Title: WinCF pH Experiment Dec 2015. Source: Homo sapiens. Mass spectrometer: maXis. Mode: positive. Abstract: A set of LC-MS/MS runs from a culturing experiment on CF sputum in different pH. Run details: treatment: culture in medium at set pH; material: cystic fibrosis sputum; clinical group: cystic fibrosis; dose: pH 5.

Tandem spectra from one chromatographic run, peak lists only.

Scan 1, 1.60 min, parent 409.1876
- large: 205.0988, 188.0708
- medium: 316.1125, 203.0555, 190.0738, 189.0713, 183.1212, 146.0597, 144.0731, 120.0877

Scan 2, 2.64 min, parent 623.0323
- large: 623.0309, 540.0089, 477.9920
- medium: 541.0053, 478.0643, 476.9956, 455.9844, 347.1018, 247.9376, 130.0450

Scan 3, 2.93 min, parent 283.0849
- large: 136.0620
- medium: 204.1277, 201.1875, 195.1709, 158.9935, 137.0664, 127.0879, 120.0420, 119.0357, 101.1088

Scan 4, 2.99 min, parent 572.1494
- large: 152.0558
- medium: 225.0842, 207.0745, 189.0879, 161.0556, 153.0603, 136.0629, 127.0498, 126.0690, 112.0526

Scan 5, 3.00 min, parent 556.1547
- large: 136.0618
- medium: 354.1632, 286.1414, 225.0885, 216.0868, 207.0750, 152.0564, 137.0634, 127.0482, 112.0473

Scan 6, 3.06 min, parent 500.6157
- large: 369.1719, 240.1327, 216.0878, 152.0569, 136.0619, 129.1011, 112.0504
- medium: 369.2168, 187.0698, 137.0614

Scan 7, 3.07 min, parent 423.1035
- large: 136.0619, 129.0998, 112.0509
- medium: 249.1526, 216.0839, 189.0860, 161.0593, 156.0769, 127.0470, 113.0553

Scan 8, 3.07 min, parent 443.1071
- large: 152.0559, 136.0612
- medium: 329.1772, 229.1475, 215.1411, 201.1226, 187.1486, 143.1160, 143.0791, 129.1038

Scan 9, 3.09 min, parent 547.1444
- large: 225.0858, 127.0498
- medium: 341.1760, 281.1664, 226.0903, 207.0786, 161.0605, 159.0788, 152.0556, 126.0641

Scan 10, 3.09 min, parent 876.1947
- large: 161.0587, 152.0567
- medium: 483.0602, 403.0849, 323.0602, 305.0529, 207.0773, 204.0864, 136.0627, 112.0474

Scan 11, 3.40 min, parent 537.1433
- large: 371.0773, 241.0357, 223.0263, 205.0153
- medium: 392.1327, 389.0912, 357.9518, 259.0450, 224.0319, 206.0196

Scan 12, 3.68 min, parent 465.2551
- large: 244.0994, 243.1322, 215.1371, 182.0817, 129.1012, 127.0855
- medium: 445.2368, 187.0670, 173.1001, 173.0601

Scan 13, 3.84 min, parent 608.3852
- large: 177.1130, 136.0776, 133.0868
- medium: 386.2112, 331.1335, 229.1152, 219.1487, 215.1347, 169.0943, 129.1048

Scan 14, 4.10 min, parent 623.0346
- large: 623.0319, 620.3320, 540.0103, 442.6610, 398.6945, 388.1943, 320.1232, 157.0943, 112.0473, 102.0545

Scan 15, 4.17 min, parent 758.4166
- large: 187.1062
- medium: 751.7337, 641.3218, 530.2385, 443.2508, 401.2508, 326.1796, 288.1546, 253.1008, 185.1700

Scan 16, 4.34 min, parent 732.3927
- large: 184.0713
- medium: 732.3863, 683.2916, 526.1996, 517.2592, 400.0451, 316.1663, 219.1371, 185.0677, 124.9945

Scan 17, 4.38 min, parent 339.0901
- large: 225.0405, 207.0306, 189.0205
- medium: 226.0472, 209.0275, 208.0355, 180.0887, 148.0156, 145.1061, 117.0014

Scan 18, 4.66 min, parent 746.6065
- large: 184.0717
- medium: 378.2133, 359.2583, 343.1102, 338.1243, 229.1514, 186.0734, 173.0916, 157.0620, 102.0576

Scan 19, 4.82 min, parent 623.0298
- large: 623.0294, 558.0094, 540.0056, 477.9890, 451.2005, 346.1878, 303.0944, 269.9995, 203.0697, 187.1452

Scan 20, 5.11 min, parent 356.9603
- large: 169.9970, 168.9933, 105.0347
- medium: 333.2180, 248.1223, 212.0764, 196.0885, 195.0757, 120.0182, 106.0376

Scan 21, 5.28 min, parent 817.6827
- large: 184.0726
- medium: 814.6240, 757.9767, 412.1915, 274.0872, 253.2528, 250.2343, 229.1032, 191.0742, 168.0762

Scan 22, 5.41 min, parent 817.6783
- large: 184.0725
- medium: 817.6804, 760.8111, 292.1038, 274.0936, 265.2709, 217.1376, 185.0744, 130.1085, 104.1049

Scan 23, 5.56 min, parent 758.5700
- large: 184.0713
- medium: 578.2926, 458.7573, 410.1645, 366.3164, 323.9616, 278.1184, 252.1092, 212.8447, 185.0744

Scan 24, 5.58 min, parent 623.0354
- large: 623.0330, 540.0098, 492.9709, 477.9915, 476.0003, 427.0508, 305.1611, 280.0379, 209.1084, 130.0929

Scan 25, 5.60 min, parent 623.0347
- large: 623.0325, 540.1314, 540.0065, 477.9933, 424.8230, 359.2775, 353.9543, 348.2590, 337.1087, 128.1278

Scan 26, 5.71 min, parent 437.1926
- large: 437.1912
- medium: 325.2506, 303.1179, 300.2877, 299.2515, 246.2130, 201.0720, 158.1050, 135.9502, 104.0664

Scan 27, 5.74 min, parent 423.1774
- large: 142.9386
- medium: 414.2363, 335.2718, 331.0880, 264.2684, 203.1746, 187.1025, 143.9448, 121.1050, 100.0682

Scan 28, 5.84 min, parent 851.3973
- large: 438.1989, 437.1935
- medium: 825.3139, 484.8341, 419.2234, 378.9015, 211.1396, 184.0694, 129.0608, 107.9694

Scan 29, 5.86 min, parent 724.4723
- large: 438.1950, 437.1945
- medium: 439.2022, 307.1325, 305.2822, 250.1651, 203.1774, 184.0736, 129.0518, 120.0965

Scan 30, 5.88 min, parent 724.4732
- large: 437.1917, 184.0724
- medium: 540.8934, 462.7465, 438.1963, 369.1903, 340.2550, 337.1035, 336.2115, 310.2679

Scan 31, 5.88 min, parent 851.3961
- large: 437.1919
- medium: 636.6082, 548.2508, 439.2032, 438.1958, 339.3059, 254.1552, 169.1055, 134.0309, 120.0900

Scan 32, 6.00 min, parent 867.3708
- large: 453.1678
- medium: 455.1682, 454.1726, 437.1951
- small: 456.1667, 453.7155, 438.2020, 313.2751, 184.0696, 161.1339

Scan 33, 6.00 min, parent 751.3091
- large: 438.1977, 437.1927
- medium: 439.2005, 361.2730, 337.1044, 184.0748
- small: 454.1760, 415.2177, 313.2706, 185.0775

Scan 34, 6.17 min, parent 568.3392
- large: 184.0725
- medium: 522.0582, 361.2841, 337.0999, 218.0701, 187.1105, 185.0756, 184.1044, 146.0776, 104.1049

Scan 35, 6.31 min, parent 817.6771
- large: 184.0726
- medium: 782.0759, 570.2360, 366.1448, 361.2698, 274.0890, 186.0759, 185.0733
- small: 817.6831, 204.0807

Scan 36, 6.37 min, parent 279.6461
- large: 184.0725, 181.0237, 149.0233, 125.0020
- medium: 240.0973, 228.9750, 210.9627, 136.9326, 112.9900, 104.1083

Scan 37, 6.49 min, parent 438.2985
- large: 266.2827, 112.1104
- medium: 364.2638, 284.2962, 267.2878, 213.1488, 203.0752, 155.0114, 136.0729, 98.9814

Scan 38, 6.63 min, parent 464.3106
- large: 464.3051, 419.2506, 392.3610, 390.2886, 365.1312, 357.2338, 320.2962, 293.3008, 292.2977, 181.0317

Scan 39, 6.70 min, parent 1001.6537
- large: 522.3552
- medium: 544.3326, 524.3602, 523.3618, 504.3448, 366.1312, 184.0718
- small: 480.3059, 264.2617, 104.1042

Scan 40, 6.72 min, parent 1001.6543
- large: 523.3577, 522.3543, 184.0708
- medium: 544.4636, 544.3352, 524.3593, 367.1495, 366.1360, 365.1354, 104.1052

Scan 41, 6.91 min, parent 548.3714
- large: 184.0718
- medium: 530.3599, 365.1454, 357.2359, 337.2049, 333.1712, 291.2284, 185.0759, 165.0918, 133.0845

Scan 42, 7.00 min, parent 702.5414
- large: 340.2932, 339.2874, 184.0723
- medium: 562.5193, 561.5267, 364.2595, 313.2781, 279.2646, 265.2531, 111.1184

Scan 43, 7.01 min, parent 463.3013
- large: 463.3013
- medium: 396.4229, 392.3015, 294.3109, 292.2955, 180.9566, 151.1493, 129.1381, 121.0655, 115.0870

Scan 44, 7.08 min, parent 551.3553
- large: 551.3538, 184.0719
- medium: 478.3247, 337.2063, 270.3104, 185.0737
- small: 355.2055, 338.1972, 319.1938, 272.3073

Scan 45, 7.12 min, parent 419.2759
- large: 419.2744
- medium: 339.2188, 313.2103, 293.1291, 210.9691, 187.0697, 155.0677, 155.0182, 142.0601, 83.0101

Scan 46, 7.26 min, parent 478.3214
- large: 478.3225
- small: 476.3054, 341.3057, 339.2922, 286.3199, 276.0137, 233.2198, 184.0749, 133.0997, 113.0766

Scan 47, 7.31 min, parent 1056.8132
- large: 757.5515, 756.5500
- medium: 770.6049, 758.5555, 734.5604, 525.3744, 488.6845, 468.3304, 419.1823, 104.1109

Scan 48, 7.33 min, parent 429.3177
- large: 429.3165
- medium: 364.2936, 297.2760, 184.0678, 174.1485, 173.1319, 163.0153, 123.1159, 111.1190, 110.1009

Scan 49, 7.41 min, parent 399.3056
- large: 399.3057
- medium: 339.2235, 337.2077, 321.2032, 319.1943, 264.2609, 184.0712, 159.0190, 153.0519, 125.0012

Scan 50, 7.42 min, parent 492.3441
- large: 338.3371, 320.3279
- medium: 380.1483, 339.3514, 331.2203, 328.1786, 322.3456, 321.1181, 301.2213, 102.8854

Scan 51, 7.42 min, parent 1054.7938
- large: 757.5501, 756.5493
- medium: 808.5636, 758.5570, 503.2314, 366.1427, 358.1660, 245.1907, 221.1308, 121.0305

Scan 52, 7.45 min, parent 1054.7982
- large: 757.5577, 756.5502
- medium: 783.5756, 758.5505, 757.0576, 697.4673, 589.5418, 418.2798, 204.0871, 146.9824

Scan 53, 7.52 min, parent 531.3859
- large: 531.3878
- medium: 401.2188, 373.2191, 300.1665, 184.0758, 178.1094, 175.1347, 137.0578, 119.0877, 110.0739

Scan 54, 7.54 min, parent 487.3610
- large: 487.3621
- medium: 485.3551, 389.2840, 294.1392, 288.1660, 277.2137, 207.0709, 184.0667, 171.1006, 157.0743

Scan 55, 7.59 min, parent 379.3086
- large: 379.3082
- medium: 320.7381, 290.1026, 209.0965, 195.0959, 182.0829, 173.0809, 118.0660, 116.0701, 98.9853

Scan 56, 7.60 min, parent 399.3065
- large: 399.3105, 311.2923, 184.0712
- medium: 377.1930, 339.2167, 337.2005, 313.2028, 295.2003, 173.0967, 162.9430

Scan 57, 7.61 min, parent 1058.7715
- large: 757.5487, 756.5565
- medium: 907.3215, 790.5992, 758.5620, 756.7121, 754.5323, 653.5211, 251.1659, 140.0741

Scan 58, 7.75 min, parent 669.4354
- large: 366.1414, 204.0847, 186.0747, 168.0627, 138.0538
- medium: 631.6193, 628.5861, 265.2707, 139.0562, 118.0940

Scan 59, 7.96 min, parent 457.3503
- large: 457.3467, 325.3063, 174.1459
- medium: 378.3042, 326.3152, 313.2045, 188.0703, 163.1154, 156.1369, 144.0790

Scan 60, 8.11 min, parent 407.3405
- large: 407.3400
- medium: 313.2034, 184.0717, 181.0262, 124.9984
- small: 331.2189, 264.2659, 195.0902, 148.1099, 133.1026

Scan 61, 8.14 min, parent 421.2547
- large: 421.2532, 171.1364, 171.0648, 153.0542
- medium: 377.2877, 313.1963, 309.1290, 149.0244, 135.0430, 125.0599

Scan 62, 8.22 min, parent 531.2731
- large: 133.0627, 119.0868
- medium: 300.2909, 263.1261, 213.0769, 209.0812, 191.0706, 135.1124, 135.0817, 105.0716

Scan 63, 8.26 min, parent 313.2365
- large: 127.0375, 99.0452
- medium: 255.1245, 213.1113, 169.1003, 138.0769, 128.0459, 127.1104, 123.1138, 100.0483

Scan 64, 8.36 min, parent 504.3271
- large: 504.3246
- medium: 444.3080, 393.2065, 392.2012, 254.1359, 252.1214, 236.1237, 208.1316, 191.1261, 178.1226

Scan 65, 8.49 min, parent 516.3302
- large: 516.3276, 456.3078, 344.1812, 266.1377, 248.1272
- medium: 405.2057, 404.2038, 249.1341, 202.1224, 193.1178

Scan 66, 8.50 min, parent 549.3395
- large: 549.3414, 489.3143
- medium: 490.3223, 438.2276, 437.2205, 434.2527, 420.2049, 378.1875, 377.1946, 276.1609

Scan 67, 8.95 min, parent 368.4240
- large: 368.4268
- medium: 306.1549, 264.2621, 184.0723, 154.9417, 144.0976, 109.1023, 106.0817, 105.0686, 93.0723

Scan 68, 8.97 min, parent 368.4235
- large: 368.4226
- medium: 366.3236, 324.3270, 265.2614, 264.2669, 239.1310, 230.1456, 184.0714, 147.1186, 135.1124

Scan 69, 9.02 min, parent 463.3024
- large: 463.3013, 351.1786
- medium: 420.4126, 405.2841, 377.2940, 351.0834, 244.2702, 190.1190, 141.0498, 125.0012

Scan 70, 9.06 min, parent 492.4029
- large: 492.4036
- medium: 472.3454, 418.2481, 363.1957, 361.1855, 353.2069, 255.2534, 254.2436, 157.0996, 135.1127

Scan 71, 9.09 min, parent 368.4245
- large: 368.4245
- medium: 366.2822, 349.2169, 324.3229, 264.2688, 243.1195, 236.2332, 149.1305, 127.0433, 121.1008

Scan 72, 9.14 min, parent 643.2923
- large: 643.2950, 280.1521, 262.1427
- medium: 641.4623, 477.3156, 340.1822, 321.1440, 264.1460, 253.1077, 124.0875

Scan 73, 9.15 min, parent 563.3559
- large: 563.3572, 561.4016, 560.3933, 503.3352, 501.3730, 448.2682, 236.1222, 199.0960, 197.0795, 179.0696

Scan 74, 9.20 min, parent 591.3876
- large: 591.3864
- medium: 531.3867, 473.3959, 462.2513, 396.3688, 374.3885, 348.3260, 323.2966, 309.2028, 138.0935

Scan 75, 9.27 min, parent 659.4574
- large: 659.4485, 599.4496
- medium: 599.5217, 593.4432, 522.4830, 272.2909, 270.2773, 207.1179, 184.0746, 138.0581

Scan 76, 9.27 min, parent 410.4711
- large: 410.4711
- medium: 363.2821, 351.9259, 242.2832, 218.1525, 214.2475, 184.0733, 163.0547, 123.1149, 109.1024

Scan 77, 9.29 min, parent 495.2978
- large: 495.2999, 254.2447
- medium: 479.4941, 391.2786, 272.2560, 254.2785, 184.0737, 173.1279, 130.0563, 125.1345

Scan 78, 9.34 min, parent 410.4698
- large: 410.4704
- medium: 408.3637, 325.1859, 266.1977, 265.2752, 264.2668, 244.2112, 184.0715, 171.0040, 132.1038

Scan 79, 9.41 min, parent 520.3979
- large: 520.3970, 254.2477
- medium: 460.3575, 451.3744, 400.3282, 255.2514, 254.3045, 184.0684, 127.1509, 102.0586

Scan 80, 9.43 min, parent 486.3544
- large: 486.3542, 375.2320, 374.2279
- medium: 272.2922, 262.0993, 248.1257, 200.1288, 158.0951, 155.1471, 152.1533

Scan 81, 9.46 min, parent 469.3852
- large: 469.3862, 269.2440
- medium: 326.3202, 270.2524, 254.2821, 226.2524, 166.0833, 153.0496, 142.1309, 98.0975

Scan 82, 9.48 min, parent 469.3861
- large: 469.3853
- medium: 326.3022, 272.2221, 269.2479, 254.2776, 244.2611, 227.2569, 226.2489, 139.0808, 118.0186

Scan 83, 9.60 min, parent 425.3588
- large: 425.3592
- medium: 324.3477, 322.3209, 256.3115, 184.0694, 173.1340, 132.0978, 121.0678, 114.0340
- small: 261.1558

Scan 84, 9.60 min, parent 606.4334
- large: 493.2762, 322.1627, 225.0715
- medium: 545.3770, 494.2756, 434.2903, 323.1638, 304.1493, 276.1566, 207.0683

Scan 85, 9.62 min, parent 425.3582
- large: 425.3557
- medium: 423.4644, 293.1310, 284.0505, 184.0647, 170.1152, 157.1018, 114.0404, 113.0956, 95.0832

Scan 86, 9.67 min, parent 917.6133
- large: 675.3508, 637.3022, 581.2389, 528.3036, 527.3000, 471.2370, 415.1768, 259.1715
- medium: 693.3665, 638.3040

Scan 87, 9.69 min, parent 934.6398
- large: 750.4278, 749.4297, 693.3637, 638.3069, 637.3014, 581.2339, 528.3022, 527.2983, 415.1744
- medium: 471.2384

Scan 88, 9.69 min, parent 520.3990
- large: 250.1417
- medium: 520.3993, 408.2699, 296.1485, 278.1357, 255.2365, 251.1464, 232.1310, 209.1228, 191.1056

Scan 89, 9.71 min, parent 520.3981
- large: 407.2347, 322.1945, 296.1472, 278.1356, 267.1501, 250.1428, 191.1026
- medium: 520.3937, 232.1370, 124.0872

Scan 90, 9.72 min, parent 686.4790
- large: 325.1646, 308.1471, 270.1049, 269.1011, 251.0886
- medium: 644.3094, 327.1675, 309.1446, 291.1463, 290.1339

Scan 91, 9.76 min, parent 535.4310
- large: 535.4301, 533.3896, 520.5804, 475.4144, 475.3717, 473.3879, 286.3078, 282.2779, 138.0566
- medium: 283.2921

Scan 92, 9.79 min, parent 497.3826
- large: 181.0486, 109.0645
- medium: 495.4935, 495.3408, 494.5695, 254.2796, 199.0567, 182.0471, 137.0588, 104.1272

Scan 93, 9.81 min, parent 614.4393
- large: 614.4387
- medium: 547.4830, 503.3162, 502.3129, 301.1492, 281.0518, 148.0859, 138.1353, 131.0923, 116.0831

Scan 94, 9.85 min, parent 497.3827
- large: 181.0488, 109.0642
- medium: 454.3299, 441.7990, 345.3640, 295.3204, 182.0518, 172.1202, 153.0533, 137.0598

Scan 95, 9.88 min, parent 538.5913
- large: 538.5897
- medium: 536.6179, 536.5730, 536.4386, 535.4292, 520.5784, 476.4118, 475.4075, 286.3185, 282.3108

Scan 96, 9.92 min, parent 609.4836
- large: 277.1263, 276.1214, 204.1362
- medium: 425.3920, 294.1302, 205.1374, 202.1191, 174.1259, 121.0670, 109.1022

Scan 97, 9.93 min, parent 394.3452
- large: 394.3459
- medium: 350.1979, 323.2568, 301.2148, 295.1630, 252.1184, 250.0552, 184.0703, 166.0997, 154.0842

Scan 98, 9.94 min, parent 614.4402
- large: 614.4389
- medium: 503.3238, 502.3134, 390.1849, 267.0905
- small: 611.4870, 557.3541, 556.3660, 391.1870, 184.0750

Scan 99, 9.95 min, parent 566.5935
- large: 564.6097, 521.5886, 520.5839, 426.4001, 425.3961
- medium: 548.5665, 394.4078, 156.1366, 149.0212, 124.0852

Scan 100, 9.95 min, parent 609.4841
- large: 276.1217, 204.1376
- medium: 607.4557, 340.3762, 294.1337, 278.1269, 277.1246, 258.1134, 250.1432, 111.1193
